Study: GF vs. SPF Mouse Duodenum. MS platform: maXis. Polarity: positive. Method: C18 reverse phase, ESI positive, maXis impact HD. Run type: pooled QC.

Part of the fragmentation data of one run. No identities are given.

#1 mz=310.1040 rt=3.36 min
141.9806=10
170.0695=11
179.0508=11
182.0602=42
183.0629=13
195.0688=10
202.1137=11
210.0536=39
210.0921=27
211.1026=13
223.0890=12
236.0712=11
238.0866=100
239.0885=13
240.9318=14
266.9816=11
282.1216=9
310.1009=29

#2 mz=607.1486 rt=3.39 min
124.0856=3
126.0560=3
146.0660=4
156.0110=3
208.0115=5
279.0892=3
301.0725=100
302.0365=3
302.0731=11
303.0682=10
303.1084=3
307.0833=3
329.0693=7
330.0798=3
371.0632=4
476.1473=3
588.8497=3
604.3428=3

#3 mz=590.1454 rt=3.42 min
99.8844=10
125.0960=11
180.0256=11
198.8907=9
204.0402=17
279.0909=100
280.0928=26
281.0832=15
285.1317=9
299.1520=10
307.0823=38
309.0799=9
310.1079=63
310.1712=14
310.2237=9
311.1053=18
312.1127=17
316.0699=11

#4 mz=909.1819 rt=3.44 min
279.0903=12
280.0939=4
301.0705=15
371.0324=8
389.0334=8
465.0880=6
595.1174=20
596.1231=9
597.1070=5
613.1307=100
614.1346=24
615.1284=24
616.1399=8
617.1409=6
631.1370=37
632.1132=14
632.1279=11
633.0928=14

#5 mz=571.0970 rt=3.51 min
156.0184=12
184.1429=5
226.0259=11
232.0213=11
271.0303=10
293.0161=18
294.0114=9
295.2623=6
298.1688=17
299.1691=7
301.0739=100
301.1286=11
302.0756=10
344.9947=6
348.1865=8
348.9956=6
375.1433=8
490.9213=6

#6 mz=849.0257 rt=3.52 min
156.0145=12
271.0300=26
273.0273=15
293.0145=14
301.0740=19
307.0805=14
308.9870=100
309.9904=22
310.9835=16
349.0030=12
456.0170=22
462.0006=12
579.0022=38
579.9951=15
580.9926=19
583.0323=32
597.0093=38
598.0051=15

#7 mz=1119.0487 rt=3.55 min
271.0275=10
293.0140=9
314.9912=9
430.4990=7
506.8292=7
579.0010=37
579.0718=9
580.0049=14
580.9971=12
585.0188=8
597.0107=100
597.0720=7
598.0172=50
599.0100=16
601.0110=9
729.3539=7
849.0308=9
886.8290=7

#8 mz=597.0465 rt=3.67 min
67.0008=11
80.1153=13
115.0182=12
116.0303=22
148.0512=11
184.0066=74
185.0066=17
186.0078=21
215.0340=12
217.0763=12
299.0270=100
300.0282=23
301.0278=12
318.1553=12
342.9983=12
354.9893=18
372.9956=14
390.0309=10

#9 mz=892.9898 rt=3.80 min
285.0193=92
286.0260=31
287.0151=49
307.0044=27
340.9789=19
467.9846=20
483.9740=35
486.4742=23
606.9758=31
608.9374=22
609.0204=19
611.0020=30
612.9926=32
624.9930=100
625.9940=38
626.9928=36
627.9876=21
628.9756=25

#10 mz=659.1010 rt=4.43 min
170.1341=8
237.1115=8
311.0778=10
325.1314=10
333.0665=14
348.0974=11
349.0372=100
349.1106=8
350.0338=13
350.2108=9
351.0336=16
353.1745=8
385.0442=15
389.0493=8
507.5764=11
513.0863=8
550.0665=10
621.2401=9

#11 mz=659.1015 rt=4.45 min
108.0471=13
269.0969=8
311.0745=20
334.0598=6
347.0674=9
347.2563=8
349.0353=100
350.0322=7
351.0338=27
351.2089=8
367.0370=9
385.0512=8
386.0515=6
504.0540=9
507.4874=14
514.9978=9
657.3751=12
659.1051=11

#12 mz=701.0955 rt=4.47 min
156.0756=9
223.0890=4
227.0433=4
238.9180=4
311.0857=4
333.0624=37
334.0655=7
335.0619=7
352.9022=5
355.0450=100
356.0460=13
357.0383=7
385.0484=4
396.0681=4
403.0598=4
660.1002=6
681.0821=5
683.1089=4
